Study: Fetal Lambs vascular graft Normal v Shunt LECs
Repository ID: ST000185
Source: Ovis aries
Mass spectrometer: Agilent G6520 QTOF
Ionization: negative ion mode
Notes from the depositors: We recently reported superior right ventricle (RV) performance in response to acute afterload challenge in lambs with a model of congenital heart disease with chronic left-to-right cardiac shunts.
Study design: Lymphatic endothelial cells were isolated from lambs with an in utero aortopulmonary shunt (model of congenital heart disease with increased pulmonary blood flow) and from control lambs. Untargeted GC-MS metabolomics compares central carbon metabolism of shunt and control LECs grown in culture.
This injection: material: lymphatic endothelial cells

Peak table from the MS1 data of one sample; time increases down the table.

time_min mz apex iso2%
25.00 203.017 8.6e2 -
25.01 196.881 1.6e3 -
25.01 300.990 1.1e3 -
25.01 285.047 9.7e2 -
25.01 415.873 9.3e2 -
25.03 256.238 9.3e2 -
25.05 519.847 1.1e3 -
25.05 257.924 1.1e3 -
25.05 236.992 9.0e2 -
25.05 353.858 8.6e2 -
25.05 458.904 8.3e2 -
25.06 248.970 1.3e3 -
25.06 173.076 9.8e2 -
25.06 305.219 8.5e2 -
25.08 430.834 1.3e3 -
25.08 413.851 1.0e3 -
25.08 460.898 9.6e2 -
25.08 338.969 8.4e2 -
25.10 256.897 1.3e3 -
25.10 358.875 1.1e3 -
25.10 415.869 9.8e2 -
25.10 253.030 9.7e2 -
25.10 325.187 9.7e2 -
25.10 171.134 9.3e2 -
25.10 458.897 8.9e2 -
25.10 978.976 8.4e2 -
25.13 198.874 9.6e2 -
25.13 442.860 9.1e2 -
25.15 439.868 1.1e3 -
25.15 318.902 9.1e2 -
25.16 233.924 1.6e3 -
25.16 199.170 9.2e2 -
25.18 208.071 8.8e2 -
25.18 420.871 8.4e2 -
25.20 455.834 1.1e3 -
25.21 233.039 1.2e3 -
25.23 612.784 9.3e2 -
25.25 1031.981 1.5e3 -
25.25 176.972 1.5e3 -
25.25 432.902 9.1e2 -
25.25 163.003 8.3e2 -
25.25 353.855 8.1e2 -
25.26 285.042 9.0e2 -
25.30 294.890 1.5e3 -
25.30 256.236 1.2e3 -
25.30 214.920 1.0e3 -
25.30 580.811 9.5e2 -
25.30 168.963 9.4e2 -
25.31 176.044 1.4e3 -
25.33 293.889 1.5e3 -
25.33 254.951 1.2e3 -
25.33 460.900 1.1e3 -
25.33 400.862 8.5e2 -
25.35 257.922 1.3e3 -
25.35 354.851 1.1e3 -
25.35 212.938 1.0e3 -
25.36 274.880 1.8e3 -
25.36 134.966 1.5e3 -
25.36 517.846 1.3e3 -
25.36 396.217 1.3e3 -
25.36 253.024 9.8e2 -
25.36 639.780 8.1e2 -
25.38 406.864 1.0e3 -
25.40 441.867 1.0e3 -
25.40 416.866 9.6e2 -
25.40 220.920 8.2e2 -
25.41 205.010 1.2e3 -
25.41 168.835 9.7e2 -
25.41 496.878 9.3e2 -
25.43 430.836 1.4e3 -
25.43 350.844 8.7e2 -
25.45 256.898 1.5e3 -
25.45 218.923 1.4e3 -
25.45 122.032 9.2e2 -
25.46 691.974 1.3e3 -
25.46 439.868 1.2e3 -
25.46 498.873 1.0e3 -
25.48 294.889 1.4e3 -
25.48 1062.016 1.1e3 -
25.48 280.941 1.1e3 -
25.48 203.016 8.7e2 -
25.51 408.858 1.6e3 -
25.51 141.016 1.4e3 -
25.51 533.810 1.2e3 -
25.51 1031.013 1.1e3 -
25.51 305.219 1.1e3 -
25.51 406.866 1.0e3 -
25.51 443.253 9.6e2 -
25.51 399.863 8.5e2 -
25.53 252.904 1.5e3 -
25.53 176.929 1.2e3 -
25.53 434.876 1.2e3 -
25.53 416.806 1.0e3 -
25.53 198.873 8.2e2 -
25.53 882.999 8.2e2 -
25.55 234.919 1.6e3 -
25.55 300.993 1.2e3 -
25.55 432.906 1.1e3 -
25.55 233.036 1.0e3 -
25.55 291.198 1.0e3 -
25.56 500.850 1.7e3 -
25.56 358.877 1.4e3 -
25.56 137.936 1.1e3 -
25.56 318.901 1.0e3 -
25.56 161.004 8.5e2 -
25.58 216.923 1.8e3 -
25.58 458.827 1.1e3 -
25.58 158.919 8.7e2 -
25.58 325.188 8.1e2 -
25.60 278.943 1.7e3 -
25.60 205.016 1.1e3 -
25.60 354.953 1.0e3 -
25.60 458.889 1.0e3 -
25.60 424.837 9.2e2 -
25.60 250.021 8.5e2 -
25.61 354.854 1.3e3 -
25.63 274.882 1.8e3 -
25.63 457.831 1.4e3 -
25.63 259.920 1.0e3 -
25.63 280.235 1.0e3 -
25.65 433.291 8.8e2 -
25.66 196.880 1.6e3 -
25.66 233.041 1.3e3 -
25.66 163.005 1.0e3 -
25.68 176.970 1.4e3 -
25.70 234.923 1.5e3 -
25.70 168.965 1.1e3 -
25.70 161.003 9.6e2 -
25.71 198.998 1.0e3 -
25.71 251.017 1.0e3 -
25.71 519.845 8.1e2 -
25.73 293.891 1.6e3 -
25.73 294.888 1.3e3 -
25.73 470.882 8.9e2 -
25.75 866.000 8.7e2 -
25.80 500.858 1.5e3 -
25.90 137.943 8.4e2 -
25.93 278.942 1.4e3 -
25.93 212.937 1.1e3 -
25.93 236.992 9.0e2 -
25.93 1062.018 8.3e2 -
25.95 233.924 1.3e3 -
25.95 233.041 1.1e3 -
25.95 415.872 9.9e2 -
25.95 691.975 9.6e2 -
25.95 256.239 9.1e2 -
25.95 251.015 8.4e2 -
25.96 408.860 1.4e3 -
25.96 320.909 8.7e2 -
25.96 553.814 8.1e2 -
25.98 274.880 1.7e3 -
25.98 908.052 1.7e3 -
25.98 457.832 1.3e3 -
25.98 259.922 1.3e3 -
25.98 253.026 9.1e2 -
25.98 163.001 9.0e2 -
26.00 358.878 1.4e3 -
26.00 285.043 8.1e2 -
26.01 594.775 1.4e3 -
26.01 517.850 1.1e3 -
26.01 354.851 9.1e2 -
26.03 458.833 1.2e3 -
26.03 416.856 9.9e2 -
26.03 173.074 8.9e2 -
26.03 496.886 8.4e2 -
26.05 244.965 1.8e3 -
26.05 192.885 1.7e3 -
26.05 807.987 1.5e3 -
26.05 413.855 1.1e3 -
26.05 638.781 1.1e3 -
26.05 170.833 1.0e3 -
26.05 1031.012 9.2e2 -
26.05 122.030 8.8e2 -
26.06 406.861 8.3e2 -
26.08 458.826 1.4e3 -
26.08 354.951 9.2e2 -
26.08 203.015 8.2e2 -
26.10 176.044 1.3e3 -
26.10 439.869 1.1e3 -
26.10 399.862 9.5e2 -
26.10 434.880 9.5e2 -
26.10 171.139 9.2e2 -
26.11 176.972 1.1e3 -
26.11 462.897 9.9e2 -
26.11 498.876 8.3e2 -
26.11 1031.022 8.1e2 -
26.13 141.016 1.3e3 -
26.13 176.968 1.3e3 -
26.13 198.998 1.0e3 -
26.13 166.021 8.3e2 -
26.15 236.999 8.4e2 -
26.15 338.962 8.2e2 -
26.16 500.846 1.5e3 -
26.16 201.024 1.4e3 -
26.18 276.943 1.7e3 -
26.18 252.904 1.4e3 -
26.20 284.264 9.2e2 -
26.20 172.831 8.7e2 -
26.20 520.846 8.6e2 -
26.20 171.134 8.4e2 -
